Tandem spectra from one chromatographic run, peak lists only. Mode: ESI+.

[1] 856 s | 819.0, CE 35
241.9 11
243.9 5
343.7 4
344.0 4
345.9 18
347.9 14
350.0 5
437.8 22
438.9 5
439.9 100
440.9 17
441.9 85
442.9 18
443.9 18
457.2 6
457.5 7
459.3 7
533.9 13
534.8 5
535.9 16
619.0 6
621.1 5

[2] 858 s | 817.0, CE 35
241.9 11
244.0 4
343.8 13
345.9 17
347.9 8
437.9 53
438.9 8
439.9 100
440.9 18
441.9 52
442.9 5
443.9 6
456.7 4
457.2 5
457.7 8
531.9 7
533.9 17
534.7 4
535.8 7
616.9 4
618.9 7
621.0 3

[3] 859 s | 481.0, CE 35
438.9 11
439.9 100
440.9 15
457.5 9

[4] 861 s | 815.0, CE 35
242.0 11
341.9 4
343.9 16
345.9 15
437.9 79
438.7 13
438.9 10
439.9 100
440.8 10
441.1 6
441.9 21
455.3 6
455.8 4
457.5 11
457.7 6
531.8 9
533.5 5
533.7 13
533.9 13
534.9 4
617.0 4
619.0 4

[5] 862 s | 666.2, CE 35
284.7 28
285.0 12
324.8 16
326.3 10
364.6 15
364.9 11
457.0 14
458.4 25
458.7 54
496.4 15
516.1 10
516.4 21
516.9 20
576.5 10
619.6 9
620.5 10
630.7 10
631.0 22
646.9 12
648.1 26
648.5 89
648.8 100

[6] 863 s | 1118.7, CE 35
733.8 21
884.4 22
954.7 14
986.6 23
1018.8 15
1020.1 19
1030.5 16
1034.2 13
1043.3 33
1044.9 24
1051.5 15
1060.1 13
1064.6 13
1068.2 14
1073.6 13
1080.9 16
1094.8 19
1097.9 31
1098.8 20
1100.6 18
1101.1 78
1101.4 100

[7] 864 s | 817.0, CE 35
241.8 6
242.0 5
259.8 5
343.8 6
346.0 26
347.9 6
437.9 47
438.9 8
439.9 100
440.9 19
441.9 54
442.8 4
443.7 5
444.0 5
457.5 8
531.8 7
533.9 17
534.9 5
535.8 4
619.0 6
720.9 4
786.3 9

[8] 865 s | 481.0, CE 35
438.9 14
439.9 100
440.8 16
457.5 8

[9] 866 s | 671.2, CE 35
233.0 10
234.2 3
295.0 3
297.0 26
307.1 19
387.1 6
437.9 11
438.8 3
480.0 4
481.1 100
482.1 16
519.0 6
519.2 7
522.8 7
523.1 10
594.9 3
595.1 6
596.1 3
634.9 4
635.2 4
649.7 3
653.2 4

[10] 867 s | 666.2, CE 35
284.9 20
325.1 16
326.8 11
342.6 7
342.9 9
364.6 16
364.8 14
456.8 14
458.8 29
496.2 8
497.0 7
516.2 18
516.5 19
516.8 15
578.9 8
621.4 8
630.8 13
631.0 12
646.8 8
647.7 15
648.3 49
648.7 100

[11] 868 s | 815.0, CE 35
241.9 7
244.1 4
343.9 18
345.9 19
347.9 5
437.8 78
438.9 16
439.8 100
440.9 10
441.9 35
455.7 6
457.4 9
457.6 6
532.0 16
532.9 5
533.9 11
619.0 5
620.1 4
750.6 5
768.7 5
797.5 6
805.2 4

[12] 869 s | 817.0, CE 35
241.9 7
244.0 6
343.8 12
345.9 21
346.9 4
347.8 5
348.0 5
437.9 35
438.9 9
439.9 100
440.9 17
441.9 38
442.9 6
457.2 6
457.4 9
457.6 11
459.3 6
531.9 4
534.0 13
535.8 7
618.9 7
619.1 6

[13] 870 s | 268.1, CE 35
135.9 100
136.9 8

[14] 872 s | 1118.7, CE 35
486.5 13
810.3 12
812.0 19
837.5 11
871.3 18
873.7 17
893.5 18
902.8 12
938.1 14
980.9 11
1020.2 12
1028.7 16
1036.6 14
1052.5 14
1071.5 19
1072.2 16
1072.6 18
1073.1 12
1073.8 11
1081.3 27
1082.1 11
1101.2 100

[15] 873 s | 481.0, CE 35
438.8 15
439.9 100
440.9 19
456.8 3
457.3 10
457.6 11

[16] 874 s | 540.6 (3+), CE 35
482.0 4
491.1 16
491.4 14
491.8 7
492.0 4
493.9 5
497.6 6
498.5 5
498.7 5
509.5 10
509.8 10
510.2 5
521.9 7
525.3 9
525.8 12
555.2 4
679.7 5
736.3 100
736.7 83
737.3 35
737.6 8
737.8 8

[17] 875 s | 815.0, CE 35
241.9 10
242.2 9
343.7 11
343.9 12
345.8 16
437.9 93
438.9 11
439.9 100
441.1 10
441.6 12
441.9 30
455.4 9
455.6 8
457.6 9
531.7 9
532.0 7
533.9 15
653.0 8
767.7 14
768.6 9
768.9 11
795.9 8

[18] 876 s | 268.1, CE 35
135.9 100
136.9 6

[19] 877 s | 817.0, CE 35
242.0 5
343.9 12
345.9 15
347.9 9
437.8 31
438.0 34
438.9 10
439.8 100
440.9 19
441.8 47
443.8 7
457.1 6
457.5 8
459.7 6
531.9 8
533.8 7
534.1 9
536.0 5
722.7 6
769.7 6
770.6 8
770.9 6

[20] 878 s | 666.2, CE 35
284.6 10
284.9 12
343.0 8
364.7 9
364.8 11
458.7 30
460.0 8
516.2 11
516.5 27
516.8 30
562.7 13
582.1 8
617.5 10
619.9 11
620.7 8
621.0 13
622.1 7
625.7 7
629.5 15
630.8 13
647.4 12
648.7 100

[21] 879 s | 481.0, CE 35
437.9 3
438.9 14
439.8 100
440.9 19
457.5 8

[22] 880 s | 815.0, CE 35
241.8 12
242.0 12
343.9 23
345.8 21
347.7 6
347.9 5
437.8 80
438.7 11
439.0 15
439.9 100
440.6 7
440.8 7
441.9 19
455.5 9
457.2 8
457.4 7
531.8 20
533.8 15
534.0 14
617.0 7
619.0 13
767.6 5

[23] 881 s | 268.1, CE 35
135.9 100
136.9 6

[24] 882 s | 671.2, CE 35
232.8 3
233.1 10
297.0 24
307.0 18
387.0 9
437.8 9
438.1 6
481.1 100
482.1 21
483.0 3
519.1 12
523.1 13
594.9 4
653.0 5

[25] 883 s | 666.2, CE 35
284.9 22
326.8 14
364.4 6
364.8 22
456.9 14
458.7 33
474.8 14
496.4 7
516.6 38
517.0 13
597.3 8
618.9 8
620.6 8
628.9 7
630.8 16
631.0 15
647.0 8
647.8 14
648.1 30
648.6 100
649.7 6
653.5 9

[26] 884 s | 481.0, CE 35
438.9 13
439.9 100
440.9 18
457.3 9
457.6 9

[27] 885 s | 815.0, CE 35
242.0 7
260.1 3
341.7 5
343.9 19
345.9 14
437.9 100
438.9 16
439.9 90
440.8 12
441.9 22
455.4 5
455.7 7
456.5 6
457.5 5
531.8 12
533.8 15
616.9 5
617.1 6
619.0 12
790.5 3
796.2 4
796.6 4

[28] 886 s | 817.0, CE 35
242.0 6
243.9 4
343.9 11
345.9 18
347.7 4
347.9 6
437.9 43
438.8 10
439.9 100
440.8 20
441.8 49
442.8 4
443.9 7
457.4 7
457.7 8
459.5 4
531.9 5
533.9 14
535.9 9
619.0 6
621.1 4
722.7 4

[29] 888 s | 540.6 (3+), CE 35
482.1 3
482.3 4
491.2 27
498.2 4
498.7 4
505.1 3
509.4 10
509.7 10
510.1 5
521.9 3
522.7 4
523.0 4
525.3 7
525.7 10
526.0 5
626.3 5
679.8 5
680.1 6
680.6 3
736.3 100
736.8 73
737.8 5

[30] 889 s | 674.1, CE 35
233.1 49
234.0 10
295.0 12
295.3 6
297.0 100
298.0 24
299.0 62
300.2 6
314.7 4
438.0 4
438.9 8
439.9 39
440.8 12
441.8 16
482.0 4
558.4 7
584.8 4
620.5 4
627.9 5
655.9 5
656.0 4
656.7 4

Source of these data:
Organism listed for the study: Lotus japonicus
Acquired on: LTQ-FT (Thermo Fisher Scientific)
Sample: tissue: stem; ecotype: MG-20; organism: Lotus japonicus
Dataset: Metabolic profiling of flavonoids in Lotus japonicus
